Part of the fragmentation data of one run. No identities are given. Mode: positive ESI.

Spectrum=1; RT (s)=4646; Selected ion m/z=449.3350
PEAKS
440.429 / 90
433.029 / 74
432.262 / 641
431.388 / 1000
420.220 / 74
417.232 / 82
413.322 / 69
407.387 / 132
406.143 / 80
403.349 / 131
393.028 / 112
391.276 / 257
390.316 / 148
389.259 / 591
377.299 / 68
364.328 / 123
349.268 / 87
347.208 / 55
323.066 / 58
309.339 / 112
291.238 / 266
290.222 / 123
267.183 / 67
263.090 / 65
197.115 / 92
179.058 / 61
142.162 / 129
141.181 / 176
//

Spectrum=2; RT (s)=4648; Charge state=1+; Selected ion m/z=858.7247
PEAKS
841.589 / 73
840.603 / 92
822.212 / 18
799.554 / 14
797.846 / 11
717.804 / 10
602.650 / 14
594.517 / 15
593.618 / 11
576.354 / 15
545.269 / 11
186.048 / 73
184.985 / 178
184.022 / 1000
//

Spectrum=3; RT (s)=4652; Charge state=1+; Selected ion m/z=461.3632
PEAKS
459.152 / 166
452.732 / 262
445.410 / 190
444.412 / 865
443.434 / 1000
433.344 / 79
426.231 / 147
425.258 / 132
420.266 / 78
419.284 / 169
416.081 / 147
405.332 / 86
403.300 / 212
401.915 / 83
401.249 / 313
384.413 / 56
381.149 / 87
363.437 / 109
353.360 / 59
349.225 / 92
321.239 / 332
307.206 / 254
303.175 / 707
289.121 / 808
287.118 / 60
251.174 / 63
155.167 / 273
137.164 / 60
//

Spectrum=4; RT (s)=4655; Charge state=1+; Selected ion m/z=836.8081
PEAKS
828.393 / 50
819.738 / 74
818.682 / 166
815.139 / 91
808.943 / 35
806.827 / 44
806.032 / 36
804.602 / 82
801.658 / 94
800.800 / 33
793.669 / 64
778.764 / 145
777.657 / 1000
776.711 / 129
762.539 / 35
749.598 / 91
724.829 / 52
699.793 / 54
683.337 / 33
653.541 / 158
637.481 / 93
549.527 / 41
525.686 / 33
476.702 / 41
415.359 / 34
414.163 / 60
283.340 / 40
183.999 / 78
//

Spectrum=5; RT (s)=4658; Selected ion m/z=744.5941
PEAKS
735.320 / 36
727.333 / 62
726.403 / 551
714.629 / 105
712.154 / 87
707.914 / 60
702.565 / 69
701.633 / 73
699.606 / 36
686.750 / 25
685.556 / 74
684.496 / 175
681.776 / 26
669.960 / 28
665.720 / 34
659.935 / 25
655.757 / 38
646.688 / 46
631.964 / 24
603.606 / 254
593.494 / 28
575.603 / 34
516.566 / 32
512.777 / 36
489.563 / 37
325.404 / 34
184.023 / 1000
166.083 / 34
//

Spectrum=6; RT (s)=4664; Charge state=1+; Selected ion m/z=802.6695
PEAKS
785.813 / 29
784.822 / 64
759.663 / 15
742.602 / 25
619.814 / 15
564.558 / 15
185.019 / 13
183.989 / 1000
//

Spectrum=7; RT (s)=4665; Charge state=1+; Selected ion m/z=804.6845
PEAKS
787.638 / 57
786.611 / 49
746.886 / 10
745.562 / 20
744.393 / 13
663.540 / 15
591.395 / 37
566.619 / 10
520.374 / 10
309.230 / 12
184.926 / 26
183.954 / 1000
//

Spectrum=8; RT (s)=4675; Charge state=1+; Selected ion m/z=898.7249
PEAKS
889.597 / 106
883.565 / 54
881.837 / 660
881.132 / 519
880.211 / 366
864.930 / 94
863.916 / 149
863.023 / 127
859.119 / 57
855.716 / 53
839.822 / 99
838.802 / 53
838.103 / 44
786.877 / 115
723.893 / 44
713.848 / 52
712.004 / 45
634.573 / 68
616.716 / 58
615.622 / 59
601.576 / 161
599.561 / 192
591.717 / 77
574.677 / 61
522.587 / 67
520.516 / 75
492.515 / 112
183.977 / 1000
//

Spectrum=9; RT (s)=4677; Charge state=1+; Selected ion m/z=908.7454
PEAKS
900.100 / 37
892.225 / 64
891.329 / 200
890.442 / 252
882.031 / 46
876.667 / 65
850.897 / 58
849.681 / 1000
848.634 / 233
823.693 / 52
785.606 / 45
725.776 / 110
725.047 / 49
723.536 / 62
653.844 / 41
649.674 / 86
642.575 / 71
635.694 / 68
626.630 / 285
625.590 / 402
607.664 / 181
606.883 / 40
604.525 / 42
599.566 / 124
429.149 / 36
389.014 / 65
283.263 / 61
184.002 / 421
//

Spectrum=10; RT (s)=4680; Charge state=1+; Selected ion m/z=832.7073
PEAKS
815.544 / 62
814.510 / 107
808.957 / 18
803.903 / 17
802.900 / 16
796.594 / 15
789.694 / 37
788.363 / 26
774.865 / 13
773.719 / 40
772.838 / 15
748.544 / 19
747.722 / 32
738.547 / 15
734.320 / 35
729.192 / 13
724.217 / 15
649.635 / 20
622.721 / 16
567.460 / 15
550.403 / 15
472.206 / 17
464.546 / 18
355.129 / 71
269.086 / 17
185.991 / 67
185.016 / 153
183.948 / 1000
//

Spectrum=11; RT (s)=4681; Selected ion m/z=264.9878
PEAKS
264.987 / 576
247.972 / 29
241.988 / 15
224.979 / 152
223.978 / 485
222.976 / 1000
221.992 / 74
207.976 / 12
//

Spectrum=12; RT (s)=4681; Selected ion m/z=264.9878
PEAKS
249.194 / 55
248.148 / 55
247.231 / 1000
246.185 / 275
238.089 / 40
237.217 / 84
236.146 / 46
226.181 / 42
224.072 / 25
223.126 / 94
222.106 / 44
221.122 / 49
219.136 / 149
218.153 / 35
207.079 / 108
206.128 / 53
205.099 / 222
204.152 / 28
195.204 / 49
191.002 / 33
179.135 / 33
177.120 / 57
168.148 / 42
167.096 / 25
153.063 / 53
152.089 / 41
136.878 / 83
135.070 / 39
//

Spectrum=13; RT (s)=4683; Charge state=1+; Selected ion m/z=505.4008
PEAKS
497.285 / 46
496.439 / 145
488.337 / 479
487.412 / 1000
478.465 / 50
469.495 / 153
463.341 / 78
462.410 / 118
460.455 / 52
459.303 / 74
447.276 / 287
446.257 / 87
445.150 / 263
442.126 / 57
432.141 / 40
431.264 / 58
428.365 / 72
420.148 / 67
416.960 / 71
379.363 / 47
374.904 / 46
364.333 / 44
349.257 / 43
347.164 / 44
323.751 / 58
303.302 / 43
283.178 / 44
281.212 / 77
//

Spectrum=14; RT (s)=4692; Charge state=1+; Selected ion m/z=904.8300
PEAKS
888.729 / 11
887.669 / 125
886.290 / 28
861.801 / 13
846.780 / 134
845.698 / 1000
844.777 / 28
721.700 / 38
631.666 / 47
625.562 / 17
623.566 / 13
605.656 / 251
604.610 / 63
603.512 / 61
577.611 / 120
464.417 / 16
//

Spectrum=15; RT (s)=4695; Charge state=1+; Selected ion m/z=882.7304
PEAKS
873.718 / 12
864.802 / 67
847.222 / 12
824.845 / 16
823.743 / 142
822.588 / 116
820.948 / 11
773.760 / 11
699.745 / 22
697.172 / 14
626.566 / 56
625.670 / 61
616.504 / 63
614.549 / 41
600.644 / 76
599.594 / 98
590.172 / 15
578.788 / 13
577.615 / 26
564.501 / 15
532.823 / 11
508.533 / 10
506.479 / 19
504.431 / 11
478.455 / 12
306.074 / 10
184.992 / 17
184.006 / 1000
//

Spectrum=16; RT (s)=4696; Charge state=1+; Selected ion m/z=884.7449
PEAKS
867.565 / 85
866.608 / 198
848.766 / 45
843.243 / 22
842.419 / 29
841.621 / 27
826.966 / 27
825.636 / 40
824.634 / 74
822.816 / 29
800.266 / 34
797.244 / 53
699.376 / 27
698.235 / 22
628.599 / 37
627.855 / 50
617.564 / 34
605.692 / 22
602.729 / 24
601.582 / 62
600.502 / 21
599.591 / 29
505.604 / 16
504.584 / 42
478.485 / 21
237.069 / 16
184.995 / 84
183.996 / 1000
//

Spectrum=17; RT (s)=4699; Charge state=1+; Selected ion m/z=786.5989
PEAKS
771.486 / 16
769.569 / 99
768.634 / 128
764.481 / 17
759.393 / 19
751.598 / 17
749.707 / 18
742.898 / 15
742.116 / 12
729.798 / 18
728.468 / 21
727.401 / 29
726.368 / 45
724.891 / 17
712.801 / 35
709.234 / 23
670.604 / 19
664.649 / 17
534.468 / 12
522.418 / 12
519.309 / 16
504.453 / 28
485.285 / 20
448.500 / 16
395.450 / 15
392.372 / 27
364.370 / 17
184.081 / 1000
//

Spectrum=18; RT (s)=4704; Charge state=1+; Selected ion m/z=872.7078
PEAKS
864.645 / 19
855.838 / 260
854.942 / 124
854.144 / 59
837.827 / 40
836.426 / 21
829.549 / 24
828.391 / 33
813.729 / 102
812.728 / 63
798.711 / 17
788.037 / 38
687.831 / 95
668.041 / 15
629.505 / 29
601.639 / 33
599.682 / 83
590.561 / 15
575.619 / 114
573.642 / 29
551.560 / 18
492.504 / 66
490.511 / 78
465.401 / 37
464.375 / 57
186.063 / 16
185.045 / 30
184.022 / 1000
//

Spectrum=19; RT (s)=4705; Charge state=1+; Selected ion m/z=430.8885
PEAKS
413.269 / 41
412.332 / 21
343.039 / 22
320.904 / 1000
320.124 / 16
318.921 / 447
311.344 / 17
210.921 / 44
208.926 / 106
//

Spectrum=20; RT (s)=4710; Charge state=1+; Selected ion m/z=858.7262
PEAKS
848.834 / 14
841.636 / 33
840.843 / 66
839.897 / 20
815.322 / 15
800.652 / 15
798.587 / 19
717.982 / 12
675.833 / 20
602.592 / 13
601.672 / 12
594.560 / 20
589.432 / 11
476.419 / 13
186.018 / 37
184.924 / 134
183.965 / 1000
//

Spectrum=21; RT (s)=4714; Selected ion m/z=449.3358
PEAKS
433.290 / 61
432.399 / 340
431.334 / 1000
421.505 / 75
407.154 / 115
406.104 / 89
405.145 / 62
393.440 / 47
392.784 / 40
391.957 / 47
391.154 / 213
390.299 / 64
389.159 / 388
388.129 / 61
377.246 / 38
374.050 / 49
372.245 / 43
337.278 / 39
335.260 / 45
309.331 / 64
291.277 / 60
290.298 / 136
286.921 / 49
267.166 / 41
202.123 / 40
179.015 / 108
165.176 / 41
141.169 / 124
//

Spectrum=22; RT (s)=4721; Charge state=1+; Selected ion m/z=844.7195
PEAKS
835.603 / 26
828.431 / 36
827.260 / 111
826.407 / 152
817.553 / 23
815.141 / 17
809.942 / 21
808.588 / 34
803.232 / 22
801.432 / 32
787.284 / 21
786.449 / 19
785.620 / 173
784.639 / 78
773.308 / 18
747.488 / 15
720.763 / 17
716.135 / 15
701.608 / 16
686.021 / 15
661.765 / 16
659.696 / 62
602.424 / 15
589.523 / 19
588.510 / 59
549.586 / 20
464.430 / 82
184.040 / 1000
//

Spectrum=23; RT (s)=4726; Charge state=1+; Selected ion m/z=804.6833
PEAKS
787.665 / 50
786.571 / 71
762.651 / 13
745.451 / 50
663.499 / 39
621.846 / 11
591.454 / 31
566.487 / 20
323.209 / 12
184.974 / 27
183.988 / 1000
//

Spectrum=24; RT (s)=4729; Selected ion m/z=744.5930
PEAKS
740.419 / 143
735.996 / 347
728.060 / 367
726.633 / 481
725.834 / 911
714.742 / 149
714.051 / 183
701.566 / 146
700.959 / 108
685.630 / 410
684.768 / 660
684.046 / 510
678.380 / 101
671.633 / 154
603.632 / 139
594.684 / 184
591.439 / 138
573.304 / 108
503.164 / 137
488.406 / 101
487.536 / 315
479.434 / 185
472.018 / 126
461.301 / 134
459.497 / 102
359.275 / 106
184.007 / 1000
179.227 / 124
//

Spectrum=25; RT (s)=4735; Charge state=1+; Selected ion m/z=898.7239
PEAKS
881.828 / 1000
880.843 / 316
878.877 / 58
864.925 / 55
863.098 / 134
857.263 / 51
842.965 / 56
842.113 / 46
841.050 / 91
839.743 / 216
838.810 / 63
838.135 / 63
837.018 / 55
811.606 / 71
805.330 / 60
800.687 / 77
772.636 / 47
735.303 / 45
616.687 / 59
603.691 / 46
602.867 / 78
601.584 / 263
599.560 / 246
596.483 / 49
577.608 / 47
504.606 / 57
492.242 / 189
183.998 / 824
//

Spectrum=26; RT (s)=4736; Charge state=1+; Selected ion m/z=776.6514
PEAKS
776.654 / 1000
758.468 / 38
744.646 / 23
734.554 / 27
733.489 / 109
732.467 / 21
718.494 / 18
717.000 / 25
697.767 / 13
682.321 / 29
673.230 / 15
635.625 / 22
633.574 / 13
604.289 / 19
594.421 / 22
538.358 / 16
534.752 / 15
532.047 / 15
522.667 / 12
520.590 / 11
510.432 / 23
474.297 / 22
471.506 / 15
455.301 / 12
390.414 / 23
367.288 / 15
185.030 / 17
183.981 / 291
//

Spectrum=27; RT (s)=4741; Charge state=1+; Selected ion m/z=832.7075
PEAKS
815.574 / 68
814.606 / 110
802.514 / 26
790.549 / 21
788.774 / 30
774.705 / 49
773.605 / 45
772.552 / 68
769.472 / 23
745.635 / 25
724.937 / 25
709.794 / 19
708.244 / 18
705.620 / 15
660.528 / 18
649.732 / 37
644.402 / 19
604.445 / 14
591.507 / 22
577.384 / 15
576.323 / 28
562.493 / 21
478.655 / 21
464.474 / 21
355.166 / 39
186.095 / 70
185.089 / 174
183.992 / 1000
//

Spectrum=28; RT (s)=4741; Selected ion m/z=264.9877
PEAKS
264.987 / 561
247.972 / 31
241.987 / 13
224.979 / 127
223.978 / 444
222.976 / 1000
221.992 / 80
205.973 / 11
//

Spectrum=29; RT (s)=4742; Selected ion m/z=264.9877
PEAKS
248.152 / 86
247.156 / 1000
246.103 / 220
243.158 / 44
237.145 / 59
229.193 / 115
223.143 / 152
222.180 / 35
219.042 / 126
209.038 / 65
207.089 / 111
205.190 / 101
204.016 / 61
195.210 / 37
192.228 / 21
191.182 / 40
181.093 / 44
177.178 / 35
172.030 / 22
169.168 / 21
165.207 / 30
163.986 / 67
161.089 / 21
153.099 / 23
151.136 / 76
135.103 / 19
133.060 / 38
125.030 / 44
//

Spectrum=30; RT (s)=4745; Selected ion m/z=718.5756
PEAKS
701.496 / 391
700.234 / 1000
696.765 / 84
690.133 / 95
681.948 / 83
676.531 / 115
675.692 / 161
672.448 / 83
669.307 / 146
659.702 / 110
658.334 / 239
638.617 / 80
633.019 / 141
631.550 / 80
619.187 / 89
593.451 / 406
558.513 / 113
534.351 / 125
518.291 / 144
505.366 / 164
464.537 / 117
453.348 / 81
406.269 / 121
365.736 / 95
266.238 / 126
213.231 / 96
185.076 / 119
184.002 / 997
//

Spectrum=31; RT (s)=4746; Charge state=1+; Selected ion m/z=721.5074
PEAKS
291.232 / 67
247.206 / 49
186.077 / 71
185.077 / 217
184.073 / 1000
177.112 / 23
165.091 / 10
133.086 / 123
131.070 / 13
125.000 / 16
121.065 / 14
//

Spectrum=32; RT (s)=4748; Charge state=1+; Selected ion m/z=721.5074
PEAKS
709.259 / 97
705.650 / 352
704.587 / 239
703.794 / 587
698.124 / 106
694.557 / 142
691.401 / 85
686.621 / 133
678.438 / 86
665.116 / 95
662.409 / 238
643.657 / 195
642.007 / 94
626.309 / 114
603.625 / 91
595.436 / 124
590.177 / 135
581.763 / 159
566.646 / 101
550.605 / 95
511.386 / 82
495.828 / 136
479.499 / 97
476.358 / 85
452.289 / 103
395.294 / 86
185.019 / 204
184.003 / 1000
//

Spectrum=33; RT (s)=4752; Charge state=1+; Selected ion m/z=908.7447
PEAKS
899.749 / 31
892.717 / 49
891.507 / 251
890.459 / 82
875.219 / 29
872.868 / 34
850.643 / 100
849.688 / 1000
848.906 / 345
848.079 / 108
826.812 / 35
805.796 / 26
804.613 / 31
796.807 / 41
725.764 / 148
653.629 / 39
642.630 / 25
635.752 / 39
627.657 / 93
626.710 / 116
625.663 / 153
607.712 / 105
599.640 / 40
597.587 / 32
577.743 / 30
504.457 / 43
311.388 / 30
184.040 / 291
//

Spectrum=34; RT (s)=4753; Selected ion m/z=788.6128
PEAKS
771.514 / 90
770.610 / 180
766.312 / 19
760.970 / 18
756.263 / 25
755.193 / 13
752.848 / 35
745.688 / 29
744.677 / 40
730.488 / 15
729.595 / 71
728.552 / 45
703.532 / 15
700.636 / 17
690.482 / 22
682.690 / 19
667.958 / 22
647.683 / 25
636.334 / 13
603.659 / 57
538.274 / 13
532.321 / 13
522.221 / 15
504.141 / 15
496.547 / 13
448.246 / 18
184.968 / 35
183.987 / 1000
//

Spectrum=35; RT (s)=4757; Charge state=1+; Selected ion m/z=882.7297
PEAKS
865.541 / 44
864.625 / 93
846.348 / 15
824.698 / 20
823.763 / 316
822.615 / 177
808.421 / 10
797.648 / 33
771.478 / 15
699.665 / 10
698.790 / 11
697.332 / 19
642.599 / 13
626.612 / 63
625.626 / 44
616.576 / 77
614.587 / 63
600.511 / 101
599.553 / 78
598.573 / 12
594.506 / 22
532.468 / 18
506.381 / 37
504.575 / 28
490.490 / 15
185.032 / 13
183.975 / 1000
//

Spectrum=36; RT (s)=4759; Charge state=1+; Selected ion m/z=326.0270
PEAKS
285.000 / 17
284.015 / 12
266.989 / 1000
266.006 / 367
248.973 / 26
224.979 / 701
223.978 / 97
222.994 / 48
207.976 / 10
//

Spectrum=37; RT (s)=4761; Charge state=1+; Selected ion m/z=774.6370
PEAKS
770.541 / 27
757.860 / 27
756.785 / 131
747.713 / 18
739.979 / 33
732.582 / 68
731.585 / 279
730.469 / 15
724.437 / 31
717.665 / 36
716.813 / 16
715.563 / 47
714.529 / 25
713.209 / 18
646.323 / 15
633.639 / 41
561.570 / 18
546.469 / 33
545.559 / 34
534.736 / 25
523.297 / 33
516.562 / 22
514.128 / 34
458.432 / 23
396.353 / 22
382.190 / 17
184.922 / 42
183.962 / 1000
//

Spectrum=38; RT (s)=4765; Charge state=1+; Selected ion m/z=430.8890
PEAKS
414.149 / 14
413.309 / 38
412.451 / 18
388.098 / 10
371.238 / 13
342.993 / 18
320.872 / 1000
318.868 / 514
210.962 / 46
208.874 / 85
98.987 / 11
//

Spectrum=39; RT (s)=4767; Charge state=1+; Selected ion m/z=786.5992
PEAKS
781.032 / 13
777.700 / 19
770.293 / 10
769.466 / 60
768.494 / 63
740.277 / 13
727.542 / 19
726.481 / 37
725.604 / 16
522.406 / 28
504.358 / 14
392.467 / 13
183.967 / 1000
//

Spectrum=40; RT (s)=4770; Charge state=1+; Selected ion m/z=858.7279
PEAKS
841.526 / 59
840.375 / 40
832.621 / 11
798.680 / 23
771.790 / 11
717.763 / 10
675.761 / 14
576.608 / 11
478.424 / 14
186.084 / 29
185.113 / 82
183.969 / 1000
//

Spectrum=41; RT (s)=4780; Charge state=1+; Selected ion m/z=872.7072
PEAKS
855.808 / 156
855.164 / 197
842.319 / 32
837.807 / 22
836.789 / 46
828.369 / 42
813.670 / 77
812.589 / 37
787.529 / 16
774.780 / 17
759.825 / 24
758.980 / 38
749.755 / 17
746.357 / 16
730.945 / 27
687.634 / 156
636.371 / 18
630.756 / 24
606.349 / 18
599.550 / 21
589.717 / 26
575.551 / 81
573.457 / 35
492.370 / 60
464.405 / 64
340.954 / 16
185.025 / 31
183.983 / 1000
//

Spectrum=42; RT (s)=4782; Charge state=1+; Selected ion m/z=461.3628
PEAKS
459.272 / 117
444.257 / 487
443.220 / 1000
433.249 / 85
425.189 / 265
419.969 / 110
419.125 / 137
418.188 / 106
417.130 / 196
405.183 / 208
404.339 / 183
403.294 / 528
402.369 / 337
401.233 / 792
387.268 / 168
377.199 / 79
376.327 / 152
375.197 / 80
373.239 / 134
354.063 / 75
349.061 / 138
345.151 / 99
329.181 / 105
321.179 / 202
303.008 / 174
289.086 / 410
155.066 / 198
140.981 / 210
//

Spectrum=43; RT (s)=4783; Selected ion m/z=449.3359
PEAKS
440.181 / 138
433.274 / 46
432.410 / 141
431.393 / 1000
421.251 / 49
419.009 / 59
413.294 / 122
408.256 / 71
407.288 / 113
405.356 / 62
393.353 / 52
391.077 / 343
390.148 / 56
389.163 / 541
371.092 / 51
367.181 / 46
365.040 / 51
361.248 / 46
347.070 / 56
309.236 / 139
308.152 / 67
291.232 / 214
290.266 / 214
289.198 / 63
265.975 / 44
249.184 / 43
142.128 / 94
141.171 / 70
//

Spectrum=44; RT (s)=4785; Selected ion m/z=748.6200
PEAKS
746.474 / 31
731.473 / 145
730.514 / 231
719.221 / 105
712.608 / 74
692.368 / 43
690.634 / 59
688.281 / 181
687.124 / 34
686.163 / 49
663.384 / 68
651.411 / 54
647.538 / 37
638.262 / 39
625.433 / 124
603.875 / 34
510.353 / 47
507.443 / 37
464.257 / 54
438.350 / 55
429.089 / 37
387.194 / 85
360.362 / 32
347.668 / 44
211.004 / 36
186.115 / 68
185.071 / 97
183.959 / 1000
//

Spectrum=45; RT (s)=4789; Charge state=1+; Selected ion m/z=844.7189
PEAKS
842.376 / 20
835.709 / 26
826.838 / 249
820.110 / 21
814.877 / 22
814.109 / 35
808.543 / 20
795.604 / 16
785.663 / 82
784.524 / 34
762.772 / 21
742.136 / 21
720.802 / 45
699.760 / 17
676.343 / 34
661.566 / 25
659.737 / 132
659.137 / 26
638.800 / 20
608.608 / 23
586.453 / 26
575.596 / 21
574.969 / 19
495.532 / 16
464.347 / 54
447.741 / 23
184.849 / 46
183.991 / 1000
//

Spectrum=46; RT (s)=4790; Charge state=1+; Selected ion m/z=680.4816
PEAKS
670.960 / 239
662.558 / 1000
661.811 / 302
656.295 / 133
649.888 / 245
644.643 / 121
638.481 / 278
636.338 / 90
634.417 / 369
624.398 / 744
621.192 / 129
620.255 / 176
603.671 / 138
585.420 / 157
582.555 / 258
580.917 / 209
579.137 / 231
568.441 / 123
557.950 / 274
555.688 / 156
546.128 / 203
533.616 / 173
520.563 / 115
500.540 / 110
490.361 / 161
482.448 / 93
386.222 / 151
335.346 / 191
//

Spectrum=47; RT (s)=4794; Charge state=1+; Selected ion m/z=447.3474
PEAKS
438.840 / 14
431.031 / 25
430.321 / 29
429.280 / 100
411.414 / 16
390.145 / 16
389.105 / 21
388.074 / 16
387.010 / 31
307.261 / 226
289.111 / 1000
166.979 / 17
148.997 / 26
141.123 / 568
85.072 / 85
//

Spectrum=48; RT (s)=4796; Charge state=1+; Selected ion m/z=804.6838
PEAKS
796.340 / 17
788.615 / 13
787.792 / 47
786.572 / 91
777.056 / 10
760.579 / 13
755.387 / 13
747.792 / 10
746.685 / 15
745.614 / 32
742.748 / 10
726.030 / 12
724.432 / 16
720.453 / 17
706.621 / 12
663.645 / 35
647.407 / 16
605.418 / 20
591.463 / 82
534.336 / 12
522.482 / 11
520.423 / 18
186.037 / 16
185.004 / 51
183.984 / 1000
//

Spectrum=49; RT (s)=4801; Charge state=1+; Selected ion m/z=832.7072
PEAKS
830.207 / 15
815.641 / 56
814.760 / 103
800.535 / 22
796.978 / 14
788.732 / 15
774.263 / 21
773.444 / 73
772.365 / 35
768.994 / 15
747.235 / 14
745.670 / 22
700.663 / 25
698.178 / 18
692.317 / 14
668.575 / 15
646.652 / 34
594.542 / 15
575.414 / 13
572.315 / 13
548.511 / 13
503.170 / 17
356.118 / 23
355.083 / 44
309.342 / 15
186.040 / 61
185.034 / 115
183.960 / 1000
//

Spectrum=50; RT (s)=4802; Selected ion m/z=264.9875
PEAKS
264.987 / 552
247.972 / 29
224.979 / 206
223.978 / 577
222.976 / 1000
221.993 / 73
207.976 / 13
//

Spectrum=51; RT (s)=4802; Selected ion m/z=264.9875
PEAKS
248.073 / 112
247.170 / 1000
246.132 / 65
237.191 / 30
229.040 / 29
223.117 / 124
219.120 / 128
218.195 / 30
209.056 / 35
207.238 / 100
206.107 / 31
205.066 / 219
204.157 / 100
203.135 / 47
193.092 / 59
181.067 / 28
177.230 / 46
169.113 / 24
165.036 / 35
162.008 / 35
159.063 / 36
153.137 / 35
151.078 / 29
149.126 / 23
139.063 / 26
135.083 / 22
123.008 / 54
121.152 / 29
//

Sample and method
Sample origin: Homo sapiens
Acquired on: LTQ Orbitrap Velos
Method: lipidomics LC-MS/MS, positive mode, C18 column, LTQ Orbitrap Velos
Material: cultured lung cells, lipid extract
Extract: MPLEx chloroform/methanol, organic phase (lipids)
Treatment: mock infection
Time: 36 h
Strain: Calu-3
Title: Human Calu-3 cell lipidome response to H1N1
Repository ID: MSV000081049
